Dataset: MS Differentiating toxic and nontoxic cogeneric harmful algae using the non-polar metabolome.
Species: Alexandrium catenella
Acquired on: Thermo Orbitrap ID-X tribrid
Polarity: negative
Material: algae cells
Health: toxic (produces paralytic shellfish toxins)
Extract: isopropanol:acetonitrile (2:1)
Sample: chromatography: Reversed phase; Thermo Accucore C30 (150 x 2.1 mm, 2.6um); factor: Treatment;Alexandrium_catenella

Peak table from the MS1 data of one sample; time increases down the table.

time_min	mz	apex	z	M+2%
2.80	992.523	8.6e4	-	-
2.81	682.526	5.2e5	1	-
2.81	457.402	3.0e5	-	-
2.81	869.564	2.4e5	1	-
2.81	1069.536	2.3e5	-	-
2.81	698.521	1.5e5	-	-
2.82	666.495	2.9e5	-	-
2.82	683.474	1.8e5	1	-
2.82	1000.674	1.7e5	-	-
2.82	541.412	1.3e5	-	-
2.83	744.527	2.7e5	-	-
2.83	915.598	1.9e5	-	-
2.83	1565.963	1.5e5	-	-
2.83	1161.590	3.6e5	1	-
2.83	904.580	2.4e5	1	-
2.83	763.479	1.9e5	-	-
2.84	1269.769	2.0e5	1	-
2.85	173.436	3.0e5	-	-
2.85	505.333	2.7e5	-	-
2.85	1822.116	1.9e5	-	-
2.86	768.478	1.4e5	-	-
2.86	598.407	1.3e5	-	-
2.87	173.435	5.1e5	-	-
2.87	762.516	4.6e5	1	-
2.87	929.463	3.4e5	-	-
2.87	957.545	3.2e5	-	-
2.87	1726.040	2.6e5	1	96
2.87	594.550	2.3e5	-	-
2.87	586.384	2.1e5	-	-
2.87	806.451	1.7e5	-	-
2.87	1850.234	1.7e5	-	-
2.87	994.577	1.5e5	-	-
2.88	842.515	3.3e5	-	-
2.88	861.483	3.1e5	1	-
2.88	732.527	2.2e5	-	-
2.88	582.641	1.4e5	-	-
2.88	1012.672	1.1e5	-	-
2.88	768.466	9.2e4	-	-
2.89	911.499	4.9e5	1	-
2.89	459.327	4.3e5	-	-
2.89	1916.131	4.2e5	-	-
2.89	655.388	3.5e5	1	-
2.89	723.436	2.5e5	-	-
2.89	690.371	1.8e5	-	-
2.90	1248.905	4.8e5	1	30
2.90	1015.564	4.4e5	1	-
2.90	1117.543	4.4e5	1	-
2.90	830.470	3.1e5	1	-
2.90	680.511	2.7e5	-	-
2.90	443.248	2.5e5	-	-
2.90	1225.960	2.5e5	-	-
2.90	805.446	2.2e5	-	-
2.90	1272.867	1.7e5	-	-
2.90	231.932	1.7e5	-	-
2.90	587.376	1.0e5	-	-
2.90	764.482	9.6e4	-	-
2.91	703.456	5.3e5	1	34
2.91	197.808	4.6e5	-	-
2.91	580.339	4.4e5	1	-
2.91	462.359	2.7e5	-	-
2.91	803.197	2.4e5	-	-
2.91	199.805	1.9e5	-	-
2.91	1020.554	1.8e5	-	-
2.92	625.385	5.1e5	1	-
2.92	811.489	4.2e5	1	-
2.92	658.433	2.5e5	-	-
2.92	195.811	2.3e5	-	-
2.92	739.480	1.6e5	-	-
2.92	170.833	1.5e5	-	-
2.92	1352.906	1.2e5	-	-
2.92	832.559	1.2e5	-	-
2.92	168.836	9.8e4	-	-
2.93	1720.019	4.0e5	1	-
2.93	487.395	3.3e5	1	-
2.93	958.823	3.0e5	-	-
2.93	868.514	2.6e5	-	-
2.93	924.642	2.6e5	-	-
2.93	927.533	2.5e5	-	-
2.93	951.603	1.4e5	-	-
2.93	906.595	1.3e5	-	-
2.93	678.495	8.8e4	-	-
2.93	833.485	8.2e4	-	-
2.93	663.448	8.1e4	-	-
2.93	667.479	8.0e4	-	-
2.94	639.447	2.1e5	-	-
2.94	1262.914	1.3e5	-	-
2.94	1162.919	1.0e5	-	-
2.94	787.468	8.5e4	-	-
2.94	616.461	5.4e5	1	-
2.94	829.439	3.0e5	1	-
2.94	999.536	1.9e5	1	-
2.94	959.566	1.7e5	1	-
2.94	1099.568	1.5e5	1	-
2.94	965.633	1.1e5	-	-
2.94	276.992	1.1e5	-	-
2.94	430.365	1.0e5	-	-
2.94	1139.540	9.4e4	-	-
2.94	469.030	9.3e4	-	-
2.94	156.981	9.0e4	-	-
2.95	527.353	4.9e5	1	-
2.95	159.975	2.4e5	-	-
2.95	772.491	1.9e5	1	-
2.95	771.723	1.8e5	-	-
2.95	770.542	1.7e5	-	-
2.95	308.998	1.4e5	-	-
2.95	291.008	1.4e5	-	-
2.95	711.423	1.3e5	-	-
2.95	355.285	1.1e5	-	-
2.95	192.989	1.0e5	-	-
2.95	204.989	1.0e5	-	-
2.95	453.359	1.0e5	-	-
2.95	633.036	9.0e4	-	-
2.95	433.012	8.9e4	-	-
2.95	176.998	8.4e4	-	-
2.96	876.585	3.8e5	-	-
2.96	764.532	3.6e5	1	-
2.96	1255.670	3.1e5	1	-
2.96	465.432	2.8e5	1	-
2.96	481.363	2.2e5	-	-
2.96	850.568	9.9e4	-	-
2.96	670.482	9.9e4	-	-
2.96	523.474	9.1e4	-	-
2.96	437.023	8.6e4	-	-
2.96	748.498	8.2e4	-	-
2.97	867.493	2.7e5	1	-
2.97	611.500	1.6e5	1	-
2.97	853.579	1.2e5	1	-
2.97	769.465	9.1e4	-	-
2.97	894.551	8.6e4	-	-
2.97	975.470	8.6e4	-	-
2.98	664.479	2.4e5	1	-
2.98	873.709	1.8e5	1	-
2.98	827.496	1.0e5	1	-
2.98	495.443	8.7e4	-	-
2.98	419.032	8.3e4	-	-
2.99	856.485	4.0e5	1	-
2.99	832.616	1.4e5	-	-
2.99	846.460	1.4e5	-	-
2.99	894.502	1.2e5	-	-
2.99	775.428	9.2e4	-	-
2.99	1596.976	8.3e4	-	-
3.00	618.458	2.5e5	1	-
3.00	865.492	1.8e5	1	-
3.00	696.505	1.7e5	1	-
3.00	1587.989	1.6e5	1	-
3.00	1701.982	1.3e5	1	65
3.00	796.559	1.2e5	-	-
3.00	535.474	1.1e5	-	-
3.01	793.490	2.9e5	1	-
3.01	1631.980	1.8e5	1	-
3.01	861.593	1.7e5	1	-
3.01	170.833	1.7e5	-	-
3.01	301.217	1.3e5	-	-
3.01	168.836	1.0e5	-	-
3.01	644.474	9.8e4	-	-
3.01	791.502	9.6e4	-	-
3.01	847.477	9.3e4	-	-
3.01	172.830	9.1e4	-	-
3.01	1825.081	8.8e4	-	-
3.02	1018.640	2.7e5	1	-
3.02	346.177	2.4e5	-	-
3.02	828.518	2.2e5	1	-
3.02	954.332	1.8e5	1	105
3.02	851.495	1.6e5	1	-
3.02	368.267	1.5e5	-	-
3.02	695.510	1.3e5	-	-
3.02	307.000	8.5e4	-	-
3.03	689.463	5.2e5	1	12
3.03	517.267	2.8e5	-	-
3.03	941.516	2.3e5	-	-
3.03	1005.502	2.2e5	1	-
3.03	799.468	1.0e5	-	-
3.03	461.343	8.5e4	-	-
3.04	1398.959	3.5e5	1	-
3.04	1675.974	2.8e5	1	49
3.04	1475.912	2.5e5	1	61
3.04	1771.116	1.7e5	1	68
3.04	230.987	1.1e5	-	-
3.04	1876.040	9.0e4	-	-
3.05	1051.256	2.8e5	1	-
3.05	773.500	2.2e5	1	-
3.05	1342.921	2.1e5	1	-
3.05	201.802	2.1e5	-	-
3.05	173.436	1.8e5	-	-
3.05	160.842	1.2e5	-	-
3.05	702.443	1.0e5	-	-
3.05	193.816	9.4e4	-	-
3.05	1870.138	8.6e4	-	-
3.05	643.388	8.1e4	-	-
3.06	805.439	3.4e5	1	-
3.06	1670.075	1.7e5	-	-
3.06	162.839	1.1e5	-	-
3.06	1539.029	8.7e4	-	-
3.06	539.481	8.3e4	-	-
3.06	1044.603	1.0e5	-	-
3.06	557.363	9.6e4	-	-
3.07	802.548	3.9e5	1	-
3.07	926.658	1.5e5	1	-
3.07	1440.002	1.2e5	-	-
3.07	837.585	1.1e5	-	-
